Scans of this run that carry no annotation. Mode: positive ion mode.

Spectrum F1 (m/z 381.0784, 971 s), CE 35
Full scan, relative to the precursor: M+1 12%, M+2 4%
| m/z | 相対強度 |
| ----- | ----- |
| 144.8135 | 180 |
| 163.9181 | 44 |
| 290.8125 | 759 |
| 321.3868 | 208 |
| 325.1703 | 80 |
| 363.2343 | 1000 |

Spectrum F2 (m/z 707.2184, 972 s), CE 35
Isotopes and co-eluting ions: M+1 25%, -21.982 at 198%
| m/z | 相対強度 |
| ----- | ----- |
| 365.1603 | 1000 |

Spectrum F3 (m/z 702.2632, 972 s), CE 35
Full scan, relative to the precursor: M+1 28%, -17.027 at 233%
| m/z | 相対強度 |
| ----- | ----- |
| 221.0632 | 695 |
| 479.3468 | 329 |
| 582.1104 | 153 |
| 611.9904 | 641 |
| 666.7281 | 1000 |
| 693.6232 | 327 |

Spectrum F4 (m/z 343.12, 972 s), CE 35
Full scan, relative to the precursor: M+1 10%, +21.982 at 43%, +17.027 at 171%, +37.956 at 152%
| m/z | 相対強度 |
| ----- | ----- |
| 162.8191 | 84 |
| 306.6686 | 25 |
| 324.9354 | 1000 |

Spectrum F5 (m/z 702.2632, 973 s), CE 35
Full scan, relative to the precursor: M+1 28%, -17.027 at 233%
| m/z | 相対強度 |
| ----- | ----- |
| 237.2564 | 370 |
| 683.2310 | 1000 |

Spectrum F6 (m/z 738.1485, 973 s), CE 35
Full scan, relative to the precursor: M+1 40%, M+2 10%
| m/z | 相対強度 |
| ----- | ----- |
| 319.0084 | 49 |
| 379.1473 | 29 |
| 396.2278 | 64 |
| 419.9735 | 30 |
| 436.7128 | 102 |
| 456.1758 | 1000 |
| 499.1787 | 55 |
| 535.9894 | 48 |
| 567.1750 | 89 |
| 576.0391 | 83 |
| 616.6547 | 32 |
| 618.2626 | 55 |
| 619.2050 | 35 |
| 629.9238 | 30 |
| 679.1147 | 30 |
| 720.1126 | 76 |

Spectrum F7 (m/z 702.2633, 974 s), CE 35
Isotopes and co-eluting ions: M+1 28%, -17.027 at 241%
| m/z | 相対強度 |
| ----- | ----- |
| 360.2919 | 1000 |
| 447.5184 | 456 |
| 456.3926 | 685 |
| 481.0834 | 419 |
| 685.1492 | 703 |

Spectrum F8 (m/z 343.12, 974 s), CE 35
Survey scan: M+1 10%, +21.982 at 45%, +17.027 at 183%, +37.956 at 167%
| m/z | 相対強度 |
| ----- | ----- |
| 162.8081 | 52 |
| 180.8097 | 36 |
| 202.8311 | 32 |
| 324.9246 | 1000 |
| 326.7976 | 35 |

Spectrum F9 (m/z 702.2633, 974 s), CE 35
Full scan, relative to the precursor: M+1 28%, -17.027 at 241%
| m/z | 相対強度 |
| ----- | ----- |
| 337.1674 | 80 |
| 457.8649 | 189 |
| 523.3375 | 131 |
| 540.8751 | 129 |
| 571.5380 | 224 |
| 614.9354 | 187 |
| 686.2512 | 1000 |
| 686.9434 | 257 |

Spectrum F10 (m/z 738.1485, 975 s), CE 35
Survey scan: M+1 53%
| m/z | 相対強度 |
| ----- | ----- |
| 396.0176 | 34 |
| 438.1734 | 113 |
| 456.1267 | 1000 |
| 537.3849 | 29 |
| 557.9583 | 40 |
| 664.5197 | 55 |
| 679.0187 | 145 |
| 702.1540 | 31 |
| 711.0250 | 41 |
| 720.2258 | 254 |

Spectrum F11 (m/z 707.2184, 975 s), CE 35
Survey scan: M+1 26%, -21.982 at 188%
| m/z | 相対強度 |
| ----- | ----- |
| 258.8508 | 40 |
| 349.2962 | 26 |
| 365.2359 | 536 |
| 366.2286 | 335 |
| 367.1594 | 164 |
| 426.8721 | 51 |
| 463.0123 | 42 |
| 492.9639 | 63 |
| 511.0577 | 252 |
| 529.1012 | 297 |
| 547.0627 | 88 |
| 558.4495 | 30 |
| 588.8160 | 31 |
| 643.1866 | 39 |
| 649.1511 | 135 |
| 655.1081 | 62 |
| 673.2267 | 520 |
| 691.1341 | 1000 |

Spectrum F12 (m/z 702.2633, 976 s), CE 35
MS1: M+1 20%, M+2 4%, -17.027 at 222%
| m/z | 相対強度 |
| ----- | ----- |
| 228.8302 | 379 |
| 509.9775 | 319 |
| 522.2106 | 483 |
| 669.1646 | 163 |
| 684.4871 | 78 |
| 693.5512 | 1000 |

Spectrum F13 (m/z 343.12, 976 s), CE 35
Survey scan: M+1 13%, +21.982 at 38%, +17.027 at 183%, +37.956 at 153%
| m/z | 相対強度 |
| ----- | ----- |
| 162.9057 | 156 |
| 180.9995 | 93 |
| 270.9945 | 22 |
| 306.3044 | 63 |
| 324.8813 | 1000 |
| 325.6595 | 49 |
| 327.2717 | 73 |
| 331.8193 | 31 |

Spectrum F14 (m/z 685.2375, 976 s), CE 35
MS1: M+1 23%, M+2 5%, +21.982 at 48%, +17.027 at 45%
| m/z | 相対強度 |
| ----- | ----- |
| 324.9787 | 474 |
| 325.9713 | 664 |
| 344.0381 | 309 |
| 487.3853 | 381 |
| 488.0121 | 538 |
| 494.5530 | 634 |
| 505.2987 | 180 |
| 506.5922 | 314 |
| 543.8636 | 289 |
| 584.2941 | 324 |
| 649.6043 | 767 |
| 667.0840 | 320 |
| 668.0397 | 1000 |

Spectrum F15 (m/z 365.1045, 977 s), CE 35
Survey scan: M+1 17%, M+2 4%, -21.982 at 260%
| m/z | 相対強度 |
| ----- | ----- |
| 184.9795 | 36 |
| 203.0598 | 111 |
| 245.0987 | 32 |
| 274.8203 | 46 |
| 305.2027 | 1000 |
| 315.6926 | 33 |
| 335.1038 | 27 |
| 347.1328 | 739 |
| 355.7327 | 31 |

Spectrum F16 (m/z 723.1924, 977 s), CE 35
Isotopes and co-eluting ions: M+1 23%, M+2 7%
| m/z | 相対強度 |
| ----- | ----- |
| 254.9630 | 108 |
| 316.8907 | 144 |
| 322.1531 | 143 |
| 381.3312 | 1000 |
| 382.1587 | 132 |
| 396.7495 | 28 |
| 486.3934 | 92 |
| 552.4988 | 95 |
| 573.0670 | 68 |
| 582.7408 | 338 |
| 602.8823 | 28 |
| 693.3765 | 83 |

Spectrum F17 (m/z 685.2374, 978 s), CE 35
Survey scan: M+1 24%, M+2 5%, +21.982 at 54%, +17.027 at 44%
| m/z | 相対強度 |
| ----- | ----- |
| 277.6935 | 218 |
| 324.7847 | 120 |
| 329.7488 | 150 |
| 342.9828 | 321 |
| 343.9334 | 650 |
| 430.1901 | 94 |
| 435.2879 | 224 |
| 487.6639 | 129 |
| 622.2677 | 120 |
| 650.0701 | 1000 |
| 667.2066 | 461 |
| 667.9656 | 913 |

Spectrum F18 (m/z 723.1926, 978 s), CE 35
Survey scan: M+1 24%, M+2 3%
| m/z | 相対強度 |
| ----- | ----- |
| 381.1995 | 1000 |
| 382.1762 | 235 |
| 491.8775 | 139 |
| 552.0881 | 184 |
| 552.9694 | 121 |
| 566.9210 | 99 |
| 573.3347 | 99 |
| 619.2543 | 271 |
| 626.5125 | 96 |
| 709.2924 | 329 |

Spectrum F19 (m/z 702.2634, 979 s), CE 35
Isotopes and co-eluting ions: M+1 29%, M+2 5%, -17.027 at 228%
| m/z | 相対強度 |
| ----- | ----- |
| 448.8559 | 263 |
| 625.7597 | 310 |
| 686.6194 | 1000 |

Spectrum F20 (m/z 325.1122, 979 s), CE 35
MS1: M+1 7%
| m/z | 相対強度 |
| ----- | ----- |
| 162.9876 | 30 |
| 212.1114 | 50 |
| 268.1924 | 1000 |
| 269.2766 | 325 |

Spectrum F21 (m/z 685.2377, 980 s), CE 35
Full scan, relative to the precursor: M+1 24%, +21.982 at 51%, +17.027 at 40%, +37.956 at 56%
| m/z | 相対強度 |
| ----- | ----- |
| 325.8440 | 448 |
| 342.7005 | 387 |
| 349.0715 | 204 |
| 465.3392 | 279 |
| 487.0598 | 161 |
| 487.9747 | 1000 |
| 504.8578 | 78 |
| 506.5117 | 112 |
| 650.1282 | 85 |
| 651.1260 | 101 |
| 667.0667 | 308 |
| 667.9525 | 767 |

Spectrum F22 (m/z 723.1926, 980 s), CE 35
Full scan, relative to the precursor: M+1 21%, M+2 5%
| m/z | 相対強度 |
| ----- | ----- |
| 208.0183 | 127 |
| 261.7631 | 64 |
| 381.2132 | 1000 |
| 466.1680 | 63 |
| 705.9464 | 121 |

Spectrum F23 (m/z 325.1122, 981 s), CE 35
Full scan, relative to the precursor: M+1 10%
| m/z | 相対強度 |
| ----- | ----- |
| 102.9810 | 22 |
| 144.9366 | 38 |
| 163.0358 | 88 |
| 211.8730 | 29 |
| 235.0547 | 33 |
| 261.3257 | 25 |
| 268.2184 | 919 |
| 269.1975 | 1000 |
| 307.0955 | 48 |

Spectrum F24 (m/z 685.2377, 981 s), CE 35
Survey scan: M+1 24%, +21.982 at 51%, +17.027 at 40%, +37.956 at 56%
| m/z | 相対強度 |
| ----- | ----- |
| 324.6921 | 263 |
| 342.9353 | 724 |
| 344.0538 | 113 |
| 423.0308 | 326 |
| 432.4163 | 159 |
| 495.1765 | 145 |
| 506.1564 | 488 |
| 507.4277 | 624 |
| 512.3397 | 261 |
| 539.0547 | 181 |
| 558.0439 | 176 |
| 589.1651 | 768 |
| 626.9208 | 240 |
| 668.8979 | 1000 |

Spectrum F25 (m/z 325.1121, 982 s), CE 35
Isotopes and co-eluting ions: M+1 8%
| m/z | 相対強度 |
| ----- | ----- |
| 162.8161 | 38 |
| 212.1761 | 25 |
| 268.1544 | 1000 |
| 269.2363 | 384 |
| 306.9830 | 29 |

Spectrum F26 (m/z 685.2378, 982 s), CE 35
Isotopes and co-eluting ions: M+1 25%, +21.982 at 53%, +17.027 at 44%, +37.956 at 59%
| m/z | 相対強度 |
| ----- | ----- |
| 383.4607 | 168 |
| 407.2893 | 373 |
| 501.0457 | 154 |
| 515.6043 | 217 |
| 597.2434 | 211 |
| 669.0838 | 1000 |

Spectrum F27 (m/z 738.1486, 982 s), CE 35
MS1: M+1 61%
| m/z | 相対強度 |
| ----- | ----- |
| 379.2910 | 58 |
| 396.3013 | 215 |
| 397.2696 | 84 |
| 438.2821 | 63 |
| 456.1375 | 1000 |
| 465.5261 | 72 |
| 472.0012 | 58 |
| 521.8989 | 183 |
| 617.9921 | 61 |
| 619.1868 | 103 |
| 639.9479 | 26 |
| 664.1439 | 62 |
| 678.7206 | 80 |
| 679.3316 | 224 |
| 683.7484 | 38 |
| 703.2208 | 69 |
| 719.9826 | 280 |
| 720.6202 | 169 |

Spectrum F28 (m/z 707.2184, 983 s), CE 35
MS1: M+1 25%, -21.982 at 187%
| m/z | 相対強度 |
| ----- | ----- |
| 330.9375 | 39 |
| 349.1497 | 55 |
| 365.1784 | 473 |
| 366.2036 | 488 |
| 367.2039 | 183 |
| 444.9442 | 35 |
| 463.0456 | 47 |
| 474.9003 | 50 |
| 492.9227 | 81 |
| 511.1006 | 192 |
| 529.1619 | 239 |
| 547.0945 | 81 |
| 588.9658 | 36 |
| 631.2673 | 75 |
| 649.0878 | 94 |
| 655.1286 | 93 |
| 673.1266 | 444 |
| 691.1595 | 1000 |

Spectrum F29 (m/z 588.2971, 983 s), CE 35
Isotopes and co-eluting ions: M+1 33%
| m/z | 相対強度 |
| ----- | ----- |
| 285.1301 | 46 |
| 303.1281 | 24 |
| 366.2026 | 55 |
| 384.1606 | 528 |
| 402.1167 | 1000 |
| 570.1033 | 24 |

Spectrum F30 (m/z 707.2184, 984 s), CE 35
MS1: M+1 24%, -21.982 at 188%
| m/z | 相対強度 |
| ----- | ----- |
| 365.1887 | 1000 |
| 366.2957 | 435 |

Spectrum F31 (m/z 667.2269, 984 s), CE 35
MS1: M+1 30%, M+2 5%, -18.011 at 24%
| m/z | 相対強度 |
| ----- | ----- |
| 324.9632 | 275 |
| 343.1588 | 77 |
| 365.3530 | 97 |
| 464.1167 | 62 |
| 486.9249 | 603 |
| 495.7989 | 116 |
| 504.9374 | 297 |
| 529.7574 | 49 |
| 561.2853 | 81 |
| 612.9565 | 37 |
| 648.5349 | 398 |
| 649.1398 | 1000 |

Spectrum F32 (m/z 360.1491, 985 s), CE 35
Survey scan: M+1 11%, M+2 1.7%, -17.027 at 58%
| m/z | 相対強度 |
| ----- | ----- |
| 163.8593 | 49 |
| 272.2200 | 67 |
| 281.1412 | 98 |
| 307.2855 | 41 |
| 307.9600 | 55 |
| 311.8591 | 48 |
| 325.9225 | 164 |
| 332.2927 | 184 |
| 342.9352 | 86 |
| 343.9748 | 1000 |
| 353.3279 | 56 |

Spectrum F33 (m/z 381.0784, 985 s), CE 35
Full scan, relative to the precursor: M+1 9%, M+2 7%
| m/z | 相対強度 |
| ----- | ----- |
| 201.1925 | 45 |
| 220.1722 | 1000 |
| 232.9673 | 54 |
| 260.1247 | 32 |
| 301.0287 | 51 |
| 319.1714 | 86 |
| 333.0722 | 59 |
| 335.2590 | 221 |
| 335.9270 | 41 |
| 340.9441 | 42 |
| 351.9533 | 68 |
| 363.1073 | 165 |
| 364.1086 | 258 |
| 369.9109 | 121 |
| 373.2539 | 60 |

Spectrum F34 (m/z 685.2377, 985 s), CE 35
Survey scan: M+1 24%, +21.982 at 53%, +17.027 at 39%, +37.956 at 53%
| m/z | 相対強度 |
| ----- | ----- |
| 283.1745 | 395 |
| 341.3442 | 250 |
| 344.1240 | 793 |
| 345.3637 | 1000 |
| 444.0003 | 406 |
| 504.8572 | 262 |
| 668.8182 | 353 |

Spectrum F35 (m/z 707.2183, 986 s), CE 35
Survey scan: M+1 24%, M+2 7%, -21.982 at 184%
| m/z | 相対強度 |
| ----- | ----- |
| 365.1700 | 1000 |
| 366.2175 | 409 |
| 536.7563 | 34 |

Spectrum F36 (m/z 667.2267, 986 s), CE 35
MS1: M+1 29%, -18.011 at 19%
| m/z | 相対強度 |
| ----- | ----- |
| 324.9203 | 611 |
| 371.3180 | 44 |
| 486.8072 | 1000 |
| 496.9329 | 62 |
| 505.0099 | 507 |
| 574.1080 | 34 |
| 648.8626 | 942 |
| 659.0346 | 46 |

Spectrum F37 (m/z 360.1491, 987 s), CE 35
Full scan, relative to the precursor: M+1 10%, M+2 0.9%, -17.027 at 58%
| m/z | 相対強度 |
| ----- | ----- |
| 163.0668 | 29 |
| 280.1009 | 46 |
| 281.2958 | 40 |
| 282.8127 | 36 |
| 289.2217 | 57 |
| 306.9079 | 38 |
| 307.8953 | 78 |
| 325.8189 | 379 |
| 342.7508 | 102 |
| 343.9257 | 1000 |
| 353.3615 | 152 |

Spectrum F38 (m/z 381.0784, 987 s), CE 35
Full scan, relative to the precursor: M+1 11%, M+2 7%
| m/z | 相対強度 |
| ----- | ----- |
| 187.9010 | 25 |
| 188.9571 | 25 |
| 220.1590 | 1000 |
| 291.0374 | 108 |
| 340.3112 | 39 |
| 341.0044 | 47 |
| 352.7885 | 30 |
| 362.0575 | 26 |
| 364.3015 | 37 |
| 365.2455 | 59 |
| 373.1613 | 40 |

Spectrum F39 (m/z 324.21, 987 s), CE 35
| m/z | 相対強度 |
| ----- | ----- |
| 268.1582 | 1000 |
| 305.9559 | 27 |

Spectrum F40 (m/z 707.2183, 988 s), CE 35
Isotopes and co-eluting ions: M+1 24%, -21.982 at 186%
| m/z | 相対強度 |
| ----- | ----- |
| 365.2115 | 1000 |
| 366.2360 | 367 |

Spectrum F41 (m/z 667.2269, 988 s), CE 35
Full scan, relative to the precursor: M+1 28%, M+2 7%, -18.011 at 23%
| m/z | 相対強度 |
| ----- | ----- |
| 227.0062 | 105 |
| 306.8282 | 38 |
| 325.0419 | 473 |
| 343.1008 | 304 |
| 487.0422 | 95 |
| 527.1569 | 195 |
| 607.1114 | 125 |
| 630.4293 | 188 |
| 648.9489 | 1000 |

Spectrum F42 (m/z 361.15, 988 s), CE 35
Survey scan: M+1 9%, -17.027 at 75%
| m/z | 相対強度 |
| ----- | ----- |
| 180.8358 | 35 |
| 307.9490 | 82 |
| 325.8337 | 222 |
| 332.3758 | 46 |
| 342.9159 | 152 |
| 344.0122 | 1000 |
| 351.9955 | 54 |
| 353.0645 | 182 |

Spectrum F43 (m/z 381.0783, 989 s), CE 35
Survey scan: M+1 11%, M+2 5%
| m/z | 相対強度 |
| ----- | ----- |
| 220.0463 | 1000 |
| 241.9405 | 25 |
| 267.1702 | 151 |
| 301.9998 | 47 |
| 312.1704 | 37 |
| 320.8607 | 28 |
| 322.1480 | 28 |
| 326.1056 | 34 |
| 340.0274 | 40 |
| 341.1532 | 54 |
| 364.3699 | 36 |

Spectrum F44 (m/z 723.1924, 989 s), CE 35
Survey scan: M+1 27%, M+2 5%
| m/z | 相対強度 |
| ----- | ----- |
| 381.1698 | 231 |
| 382.3549 | 1000 |
| 383.1355 | 534 |
| 391.6862 | 188 |
| 440.9578 | 125 |
| 486.3268 | 193 |
| 707.4149 | 400 |

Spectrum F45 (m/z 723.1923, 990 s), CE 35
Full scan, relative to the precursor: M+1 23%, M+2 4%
| m/z | 相対強度 |
| ----- | ----- |
| 383.1694 | 279 |
| 468.2178 | 381 |
| 486.0292 | 1000 |
| 626.7744 | 293 |

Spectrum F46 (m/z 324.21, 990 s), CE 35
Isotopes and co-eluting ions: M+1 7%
| m/z | 相対強度 |
| ----- | ----- |
| 268.1400 | 1000 |
| 306.0833 | 28 |

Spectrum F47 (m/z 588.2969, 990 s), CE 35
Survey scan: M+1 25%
| m/z | 相対強度 |
| ----- | ----- |
| 285.0321 | 56 |
| 356.4352 | 29 |
| 366.2802 | 44 |
| 374.1542 | 64 |
| 384.2414 | 452 |
| 402.1043 | 1000 |
| 544.1575 | 36 |
| 570.1245 | 36 |

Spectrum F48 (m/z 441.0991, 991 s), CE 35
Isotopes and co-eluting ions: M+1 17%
| m/z | 相対強度 |
| ----- | ----- |
| 260.9273 | 34 |
| 278.9662 | 33 |
| 285.0172 | 46 |
| 324.7444 | 100 |
| 342.8670 | 548 |
| 351.2371 | 176 |
| 352.8979 | 58 |
| 354.1136 | 107 |
| 365.3383 | 90 |
| 366.0849 | 32 |
| 368.0775 | 82 |
| 372.3442 | 25 |
| 377.0954 | 30 |
| 395.0310 | 1000 |
| 399.9867 | 231 |
| 404.2716 | 38 |
| 405.2824 | 293 |
| 423.2472 | 276 |

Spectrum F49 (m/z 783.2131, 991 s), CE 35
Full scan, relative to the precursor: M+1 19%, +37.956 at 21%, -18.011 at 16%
| m/z | 相対強度 |
| ----- | ----- |
| 427.3327 | 86 |
| 441.1975 | 1000 |
| 457.2471 | 95 |
| 546.9929 | 166 |
| 597.0379 | 64 |
| 603.0231 | 89 |
| 616.1584 | 71 |
| 633.3863 | 114 |
| 659.6279 | 113 |
| 737.2545 | 80 |
| 747.3494 | 128 |

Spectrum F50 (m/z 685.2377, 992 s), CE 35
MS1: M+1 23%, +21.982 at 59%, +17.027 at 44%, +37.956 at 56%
| m/z | 相対強度 |
| ----- | ----- |
| 271.0370 | 54 |
| 324.8151 | 890 |
| 342.7386 | 1000 |
| 343.3994 | 104 |
| 355.1946 | 32 |
| 486.9528 | 227 |
| 505.0457 | 211 |
| 612.9440 | 237 |
| 648.4529 | 189 |
| 649.2425 | 278 |
| 665.1292 | 44 |
| 666.1880 | 233 |
| 666.9749 | 595 |

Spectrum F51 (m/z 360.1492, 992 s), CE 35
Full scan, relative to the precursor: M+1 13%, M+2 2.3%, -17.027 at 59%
| m/z | 相対強度 |
| ----- | ----- |
| 162.9311 | 30 |
| 306.8275 | 88 |
| 324.9769 | 203 |
| 342.9354 | 1000 |

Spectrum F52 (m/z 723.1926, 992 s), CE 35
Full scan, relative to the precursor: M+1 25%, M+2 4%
| m/z | 相対強度 |
| ----- | ----- |
| 380.9916 | 1000 |
| 464.3951 | 65 |
| 474.8329 | 42 |
| 681.4164 | 281 |

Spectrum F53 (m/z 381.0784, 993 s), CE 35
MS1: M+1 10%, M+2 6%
| m/z | 相対強度 |
| ----- | ----- |
| 239.2939 | 207 |
| 271.2702 | 203 |
| 273.0986 | 293 |
| 290.7054 | 1000 |
| 307.8719 | 124 |
| 345.1564 | 63 |
| 362.9283 | 250 |

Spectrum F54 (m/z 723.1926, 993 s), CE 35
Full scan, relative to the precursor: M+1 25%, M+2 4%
| m/z | 相対強度 |
| ----- | ----- |
| 262.0446 | 108 |
| 291.2719 | 189 |
| 313.2195 | 111 |
| 381.0462 | 1000 |
| 381.7869 | 588 |
| 383.0110 | 890 |
| 627.4826 | 655 |

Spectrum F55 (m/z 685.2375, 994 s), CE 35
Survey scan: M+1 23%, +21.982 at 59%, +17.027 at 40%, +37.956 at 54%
| m/z | 相対強度 |
| ----- | ----- |
| 306.8554 | 158 |
| 325.0536 | 312 |
| 342.3918 | 92 |
| 343.0266 | 770 |
| 358.7689 | 45 |
| 429.0705 | 67 |
| 432.6818 | 62 |
| 451.0225 | 57 |
| 462.9877 | 66 |
| 486.9372 | 104 |
| 505.1904 | 73 |
| 639.2703 | 91 |
| 648.7104 | 98 |
| 649.3670 | 89 |
| 666.8901 | 1000 |

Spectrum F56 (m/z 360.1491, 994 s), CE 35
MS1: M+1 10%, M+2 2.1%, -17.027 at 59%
| m/z | 相対強度 |
| ----- | ----- |
| 162.8436 | 27 |
| 180.8635 | 26 |
| 306.6663 | 115 |
| 324.3796 | 44 |
| 324.9955 | 113 |
| 342.3235 | 70 |
| 343.0106 | 1000 |

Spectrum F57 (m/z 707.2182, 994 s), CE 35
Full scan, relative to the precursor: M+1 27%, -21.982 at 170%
| m/z | 相対強度 |
| ----- | ----- |
| 365.1749 | 1000 |

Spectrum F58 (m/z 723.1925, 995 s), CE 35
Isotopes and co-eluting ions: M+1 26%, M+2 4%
| m/z | 相対強度 |
| ----- | ----- |
| 381.0356 | 1000 |
| 627.0821 | 707 |

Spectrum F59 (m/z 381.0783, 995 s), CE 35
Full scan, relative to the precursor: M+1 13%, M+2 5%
| m/z | 相対強度 |
| ----- | ----- |
| 280.2740 | 901 |
| 289.7974 | 657 |
| 291.2391 | 1000 |
| 351.2212 | 109 |
| 365.4207 | 782 |
| 368.2942 | 159 |

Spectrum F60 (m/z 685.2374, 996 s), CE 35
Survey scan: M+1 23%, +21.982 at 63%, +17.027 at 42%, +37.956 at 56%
| m/z | 相対強度 |
| ----- | ----- |
| 307.1062 | 55 |
| 325.0341 | 371 |
| 334.4078 | 37 |
| 342.9159 | 644 |
| 433.3146 | 21 |
| 481.3430 | 37 |
| 486.7227 | 92 |
| 487.3653 | 31 |
| 504.2222 | 68 |
| 505.0643 | 220 |
| 593.9913 | 26 |
| 612.8621 | 72 |
| 628.5246 | 21 |
| 638.5739 | 57 |
| 648.9673 | 450 |
| 665.5609 | 69 |
| 666.4166 | 110 |
| 667.0386 | 1000 |

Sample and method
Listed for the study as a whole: food metagenome, blank sample
Mass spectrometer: LTQ-FT (Thermo Fisher Scientific)
Run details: organism: food metagenome; food: Yogurt
Dataset: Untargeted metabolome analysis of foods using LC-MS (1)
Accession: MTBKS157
